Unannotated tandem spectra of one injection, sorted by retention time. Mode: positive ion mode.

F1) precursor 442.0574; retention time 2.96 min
intense (50-100%) at m/z 182.064.
moderate (15-50%) at m/z 297.147.
faint (0-15%) at m/z 136.076, 149.070, 151.098, 183.072, 282.125, 333.403, 362.098, 363.103, 364.085, 408.663.

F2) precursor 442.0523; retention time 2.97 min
intense (50-100%) at m/z 182.061.
moderate (15-50%) at m/z 151.098, 362.099.
faint (0-15%) at m/z 149.068, 150.087, 164.924, 182.100, 197.129, 267.116, 297.150, 298.147, 328.113, 349.802, 365.097, 381.978, 398.130, 417.071, 439.837.

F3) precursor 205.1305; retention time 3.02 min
intense (50-100%) at m/z 205.132.
moderate (15-50%) at m/z 178.123.
faint (0-15%) at m/z 122.115, 148.933, 159.076, 163.011, 179.124, 181.955, 185.040, 196.129.

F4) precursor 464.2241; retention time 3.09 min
intense (50-100%) at m/z 464.219.
moderate (15-50%) at m/z 297.122.
faint (0-15%) at m/z 203.070, 211.136, 251.113, 271.109, 271.184, 271.209, 288.161, 298.127, 320.926, 343.378, 346.149, 388.338, 390.125, 391.190, 421.240, 450.197.

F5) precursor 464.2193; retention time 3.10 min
intense (50-100%) at m/z 464.217.
moderate (15-50%) at m/z 297.122.
faint (0-15%) at m/z 198.085, 199.084, 258.096, 270.130, 288.157, 288.196, 289.180, 290.165, 302.121, 303.118, 329.065, 344.121, 345.186, 380.826, 447.240, 448.247.

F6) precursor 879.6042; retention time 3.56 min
intense (50-100%) at m/z 130.062, 136.074, 159.090, 217.082.
moderate (15-50%) at m/z 86.096, 120.079, 129.099, 170.057, 200.138, 245.077, 683.858, 816.251, 837.468, 843.176, 874.619, 877.638, 877.826, 879.611.

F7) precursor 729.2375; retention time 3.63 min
intense (50-100%) at m/z 517.154.
moderate (15-50%) at m/z 499.143, 518.156.
faint (0-15%) at m/z 323.076, 500.144, 519.156.

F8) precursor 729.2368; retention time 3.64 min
intense (50-100%) at m/z 517.153.
moderate (15-50%) at m/z 499.142, 518.156.
faint (0-15%) at m/z 323.080, 500.142, 519.158.

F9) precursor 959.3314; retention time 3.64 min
intense (50-100%) at m/z 517.154.
moderate (15-50%) at m/z 499.143, 518.157.
faint (0-15%) at m/z 269.048, 500.143, 519.159, 729.237, 730.239.

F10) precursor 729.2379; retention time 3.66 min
intense (50-100%) at m/z 517.155.
moderate (15-50%) at m/z 499.146, 518.152.
faint (0-15%) at m/z 269.043, 287.057, 323.077, 500.142, 519.156.

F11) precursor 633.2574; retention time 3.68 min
intense (50-100%) at m/z 633.259.
moderate (15-50%) at m/z 299.138.
faint (0-15%) at m/z 87.052, 113.005, 185.098, 189.013, 225.096, 227.115, 237.097, 271.146, 302.046, 342.972, 343.978, 516.355, 519.149, 613.224, 619.120, 627.820.

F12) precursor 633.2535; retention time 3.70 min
intense (50-100%) at m/z 633.255.
faint (0-15%) at m/z 120.081, 173.100, 255.097, 268.155, 301.120, 383.159, 395.086, 413.276, 493.073, 494.489, 505.262, 529.121, 556.012, 574.803, 596.639, 627.200, 631.137.

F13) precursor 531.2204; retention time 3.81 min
intense (50-100%) at m/z 531.222.
faint (0-15%) at m/z 145.060, 154.105, 203.048, 290.218, 309.180, 326.184, 355.186, 356.190, 396.214, 401.177, 412.025, 416.143, 434.267, 481.326, 485.206, 487.081, 529.330.

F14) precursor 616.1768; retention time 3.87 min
intense (50-100%) at m/z 616.176.
moderate (15-50%) at m/z 557.166.
faint (0-15%) at m/z 118.967, 154.838, 186.963, 227.917, 248.916, 309.116, 412.092, 417.113, 441.265, 491.121, 498.145, 503.158, 540.007, 555.162, 558.161, 614.179.

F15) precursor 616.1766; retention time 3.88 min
intense (50-100%) at m/z 616.177.
moderate (15-50%) at m/z 557.161.
faint (0-15%) at m/z 497.135, 498.147, 499.152, 500.151, 555.172, 556.176, 558.169, 614.179.

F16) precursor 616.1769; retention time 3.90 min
intense (50-100%) at m/z 616.177.
moderate (15-50%) at m/z 557.164.
faint (0-15%) at m/z 497.147, 498.149, 499.151, 500.157, 555.165, 558.165, 559.170, 614.181.

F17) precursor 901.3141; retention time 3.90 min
intense (50-100%) at m/z 616.175.
moderate (15-50%) at m/z 617.184.
faint (0-15%) at m/z 557.165, 614.184, 618.176.

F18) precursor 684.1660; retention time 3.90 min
intense (50-100%) at m/z 656.167.
moderate (15-50%) at m/z 521.142, 657.174.
faint (0-15%) at m/z 401.304, 522.135, 579.137, 594.159, 595.179, 612.184, 613.184, 616.178, 617.181, 626.169, 627.167, 654.167, 656.375, 658.179, 665.960.

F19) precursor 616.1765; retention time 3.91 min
intense (50-100%) at m/z 616.177.
moderate (15-50%) at m/z 557.164.
faint (0-15%) at m/z 497.146, 498.149, 499.151, 555.166, 558.166, 559.173, 614.181.

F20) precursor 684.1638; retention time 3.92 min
intense (50-100%) at m/z 656.172.
moderate (15-50%) at m/z 657.172.
faint (0-15%) at m/z 425.206, 521.142, 551.177, 583.533, 594.159, 595.170, 612.180, 638.187, 639.164, 654.176, 658.169, 681.420.

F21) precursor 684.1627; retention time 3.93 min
intense (50-100%) at m/z 656.164.
moderate (15-50%) at m/z 521.141, 654.164, 657.165.
faint (0-15%) at m/z 146.129, 386.111, 522.138, 535.782, 536.157, 594.153, 595.172, 596.170, 626.155, 638.162, 657.104, 658.138, 658.181, 684.169.

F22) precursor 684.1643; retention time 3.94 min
intense (50-100%) at m/z 656.168.
moderate (15-50%) at m/z 521.148, 594.166, 657.171.
faint (0-15%) at m/z 86.097, 449.241, 464.302, 522.140, 557.062, 595.172, 617.168, 638.161, 640.504, 654.169, 658.163, 659.198, 676.125.

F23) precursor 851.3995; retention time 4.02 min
intense (50-100%) at m/z 437.194.
moderate (15-50%) at m/z 438.194.
faint (0-15%) at m/z 86.097, 129.102, 159.089, 308.165, 316.119, 417.193, 422.241, 429.211, 735.133, 813.905, 814.582, 823.659, 831.631, 835.019, 844.838, 848.202.

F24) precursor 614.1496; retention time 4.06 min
intense (50-100%) at m/z 557.166.
moderate (15-50%) at m/z 498.150, 558.166, 572.148.
faint (0-15%) at m/z 93.068, 412.960, 499.148, 526.148, 527.151, 528.163, 529.153, 537.980, 555.172, 559.171, 573.147, 573.179, 586.158, 612.174.

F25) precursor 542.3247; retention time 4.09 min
intense (50-100%) at m/z 184.075, 542.326.
moderate (15-50%) at m/z 104.108, 146.981.
faint (0-15%) at m/z 176.994, 198.866, 241.054, 266.965, 287.974, 302.031, 310.879, 407.016, 408.339, 422.838, 503.126, 505.300, 522.112, 540.322.

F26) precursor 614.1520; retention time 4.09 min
intense (50-100%) at m/z 498.146, 557.161, 572.148.
moderate (15-50%) at m/z 485.131, 499.154, 500.155, 509.165, 513.139, 555.158, 558.165, 573.156, 574.158, 612.197.
faint (0-15%) at m/z 497.155, 526.148, 536.053, 554.147, 559.163.

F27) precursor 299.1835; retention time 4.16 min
intense (50-100%) at m/z 299.182.
faint (0-15%) at m/z 81.068, 195.138, 235.863, 244.903, 251.178, 253.175, 263.203, 279.229.

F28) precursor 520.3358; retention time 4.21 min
intense (50-100%) at m/z 184.073, 520.340.
moderate (15-50%) at m/z 481.228, 502.330.
faint (0-15%) at m/z 104.106, 166.060, 167.981, 185.076, 473.195, 503.332.

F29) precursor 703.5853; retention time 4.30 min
intense (50-100%) at m/z 184.073.
faint (0-15%) at m/z 86.096, 183.994, 185.070, 397.302, 423.053, 472.921, 644.003, 657.226, 688.119.

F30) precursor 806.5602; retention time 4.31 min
intense (50-100%) at m/z 184.072.
moderate (15-50%) at m/z 129.100, 763.841, 774.220.
faint (0-15%) at m/z 101.071, 131.068, 159.088, 175.067, 185.079, 203.119, 507.253, 511.216, 512.245, 589.059, 624.233, 684.359, 718.916, 799.985.

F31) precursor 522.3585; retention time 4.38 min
intense (50-100%) at m/z 184.073.
moderate (15-50%) at m/z 522.357.
faint (0-15%) at m/z 104.107, 105.112, 519.316.

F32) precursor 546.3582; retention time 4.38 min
intense (50-100%) at m/z 184.072, 546.358.
moderate (15-50%) at m/z 185.074, 528.349, 544.336.
faint (0-15%) at m/z 104.109, 146.981, 230.923, 329.091, 339.302, 340.292, 427.493, 449.705, 476.342, 477.231, 485.261, 498.789, 500.127.

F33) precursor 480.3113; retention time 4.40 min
intense (50-100%) at m/z 339.290.
moderate (15-50%) at m/z 340.293, 480.307.
faint (0-15%) at m/z 155.009, 216.065, 419.250, 462.301.

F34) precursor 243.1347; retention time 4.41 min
intense (50-100%) at m/z 243.134.
faint (0-15%) at m/z 147.008, 169.090, 184.881, 198.194, 225.165, 233.906, 235.900.

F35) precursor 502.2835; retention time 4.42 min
intense (50-100%) at m/z 459.248.
moderate (15-50%) at m/z 441.248, 460.257.
faint (0-15%) at m/z 106.112, 135.078, 195.004, 228.084, 261.072, 277.811, 315.944, 363.296, 379.283, 390.119, 433.298, 443.253, 459.058, 461.257, 485.107.

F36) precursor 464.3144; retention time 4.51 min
intense (50-100%) at m/z 464.316.
moderate (15-50%) at m/z 292.303, 310.312, 429.333.
faint (0-15%) at m/z 119.063, 124.115, 137.054, 173.018, 199.123, 251.205, 294.310, 311.310, 313.249, 371.722, 380.252, 385.154, 390.281, 448.335.

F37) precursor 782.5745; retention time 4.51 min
intense (50-100%) at m/z 184.072.
moderate (15-50%) at m/z 769.031, 782.564.
faint (0-15%) at m/z 159.090, 184.035, 248.129, 499.303, 528.671, 586.592, 631.629, 661.443, 663.217, 669.139, 674.874, 696.367, 709.851, 736.938, 780.562.

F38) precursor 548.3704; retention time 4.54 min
intense (50-100%) at m/z 184.074, 548.378.
moderate (15-50%) at m/z 143.084, 334.280, 407.318, 529.158, 531.155.
faint (0-15%) at m/z 121.100, 173.029, 179.176, 293.330, 339.007, 380.315, 385.850, 392.998, 439.108, 474.077, 510.336.

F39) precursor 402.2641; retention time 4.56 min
intense (50-100%) at m/z 402.269.
moderate (15-50%) at m/z 159.105, 196.789, 357.261.
faint (0-15%) at m/z 125.003, 158.079, 188.996, 226.861, 230.918, 255.986, 312.327, 314.390, 356.257, 371.248, 378.007, 379.010, 389.246, 400.373.

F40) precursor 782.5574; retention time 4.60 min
intense (50-100%) at m/z 184.073.
moderate (15-50%) at m/z 782.567.
faint (0-15%) at m/z 230.086, 352.162, 425.210, 526.249, 567.198, 663.182, 702.624, 719.630, 731.861, 736.197, 747.395, 763.400, 779.544, 780.553.

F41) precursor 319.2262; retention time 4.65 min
intense (50-100%) at m/z 319.224.
faint (0-15%) at m/z 98.032, 126.092, 158.117, 171.993, 211.023, 214.079, 233.924, 257.266, 276.877, 288.129, 299.148, 300.146, 300.316, 301.774, 317.288.

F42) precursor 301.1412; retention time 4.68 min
intense (50-100%) at m/z 301.143.
moderate (15-50%) at m/z 265.252.
faint (0-15%) at m/z 93.068, 121.091, 135.113, 139.988, 149.093, 155.147, 171.176, 188.119, 193.119, 193.920, 195.177, 205.202, 231.149, 247.233, 247.311, 299.182.

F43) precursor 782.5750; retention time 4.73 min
intense (50-100%) at m/z 184.073.
moderate (15-50%) at m/z 782.576.
faint (0-15%) at m/z 185.079, 464.254, 514.807, 524.150, 579.092, 778.529, 780.547.

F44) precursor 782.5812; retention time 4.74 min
intense (50-100%) at m/z 184.073.
faint (0-15%) at m/z 124.997, 765.498, 780.558.

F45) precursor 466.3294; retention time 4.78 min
intense (50-100%) at m/z 466.332.
moderate (15-50%) at m/z 294.317, 429.339, 447.351.
faint (0-15%) at m/z 151.108, 295.224, 295.320, 313.213, 337.254, 383.259, 383.331, 403.318, 411.315, 413.343, 448.341, 463.298, 464.307, 464.338.

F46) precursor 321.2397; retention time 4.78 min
intense (50-100%) at m/z 321.241.
moderate (15-50%) at m/z 319.217.
faint (0-15%) at m/z 80.948, 84.081, 140.977, 151.994, 170.999, 177.160, 184.892, 186.153, 199.068, 219.177, 281.121, 283.172, 285.804, 301.134, 305.115, 319.113.

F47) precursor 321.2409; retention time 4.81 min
intense (50-100%) at m/z 321.238.
moderate (15-50%) at m/z 319.230.
faint (0-15%) at m/z 121.066, 147.926, 151.146, 179.103, 231.206, 281.039, 299.890, 306.682, 319.186, 319.266.

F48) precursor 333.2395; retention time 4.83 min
intense (50-100%) at m/z 333.237.
faint (0-15%) at m/z 123.115, 127.073, 162.960, 240.096, 240.267, 254.870, 283.158, 287.194, 291.908, 307.151, 313.711, 331.261.

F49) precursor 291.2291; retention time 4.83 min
intense (50-100%) at m/z 291.231.
moderate (15-50%) at m/z 198.222, 211.098, 267.067.
faint (0-15%) at m/z 170.997, 182.192, 185.008, 203.873, 274.086, 280.148.

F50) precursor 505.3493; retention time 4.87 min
intense (50-100%) at m/z 505.354.
moderate (15-50%) at m/z 283.188, 339.245, 503.332.
faint (0-15%) at m/z 139.985, 223.092, 226.116, 245.151, 247.206, 277.067, 284.194, 340.250, 423.216, 438.184, 471.343, 487.341, 489.362, 503.288.

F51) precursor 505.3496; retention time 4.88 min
intense (50-100%) at m/z 505.344.
moderate (15-50%) at m/z 339.250, 340.254, 503.348.
faint (0-15%) at m/z 174.992, 217.156, 235.168, 269.041, 279.221, 283.179, 319.215, 321.229, 347.192, 466.302, 471.340, 473.366, 489.366, 491.371.

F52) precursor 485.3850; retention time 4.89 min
intense (50-100%) at m/z 121.101, 163.097, 171.111, 211.174, 403.345, 431.365, 432.360, 465.362, 467.382, 480.298.
moderate (15-50%) at m/z 110.082, 123.106, 181.130, 203.138, 225.142, 385.163, 389.338, 471.329.

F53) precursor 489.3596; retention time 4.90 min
intense (50-100%) at m/z 487.346.
moderate (15-50%) at m/z 471.350, 473.367, 486.328.
faint (0-15%) at m/z 134.074, 140.117, 149.095, 161.135, 186.069, 205.097, 243.210, 247.167, 255.146, 295.211, 437.348, 441.333, 469.369, 474.362.

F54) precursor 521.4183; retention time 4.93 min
intense (50-100%) at m/z 521.424.
moderate (15-50%) at m/z 189.163, 207.176, 279.232, 347.292, 475.371.
faint (0-15%) at m/z 115.071, 123.117, 217.192, 280.234, 345.284, 348.295, 391.285, 457.372, 476.385, 501.394, 503.409, 519.392.

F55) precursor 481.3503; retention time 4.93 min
intense (50-100%) at m/z 481.354.
moderate (15-50%) at m/z 339.259, 445.332, 479.338, 479.374.
faint (0-15%) at m/z 141.091, 175.106, 193.161, 260.132, 317.257, 329.778, 337.235, 400.344, 405.344, 419.355, 427.312, 447.314, 478.386.

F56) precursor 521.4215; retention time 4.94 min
intense (50-100%) at m/z 521.422.
moderate (15-50%) at m/z 347.293.
faint (0-15%) at m/z 183.173, 185.006, 207.175, 221.187, 225.039, 259.201, 279.234, 291.201, 325.249, 346.286, 447.342, 485.358, 501.341, 502.357, 519.357, 519.405.

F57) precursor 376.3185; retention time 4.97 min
intense (50-100%) at m/z 376.318.
moderate (15-50%) at m/z 357.274.
faint (0-15%) at m/z 123.081, 123.114, 165.125, 187.143, 194.202, 231.219, 282.144, 285.098, 330.284, 333.056, 339.285, 343.223, 352.836, 374.262.

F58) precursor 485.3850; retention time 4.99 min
intense (50-100%) at m/z 263.240, 291.234, 405.338, 413.339, 423.349, 465.366, 468.380.
moderate (15-50%) at m/z 255.208, 289.219, 305.226, 316.161, 389.348, 418.348, 430.333, 431.350, 449.355, 482.708, 483.362.

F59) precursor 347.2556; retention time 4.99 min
intense (50-100%) at m/z 347.255.
faint (0-15%) at m/z 111.971, 156.089, 175.012, 269.947, 300.154, 302.013, 313.196, 345.260.

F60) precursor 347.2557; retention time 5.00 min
intense (50-100%) at m/z 112.099, 149.101, 158.957, 183.132, 198.050, 227.201, 289.140, 302.025, 345.298.
moderate (15-50%) at m/z 213.042, 241.045, 241.266, 266.902, 313.215.

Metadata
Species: Homo sapiens
MS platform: maXis
Title: DrugMetabolism
MassIVE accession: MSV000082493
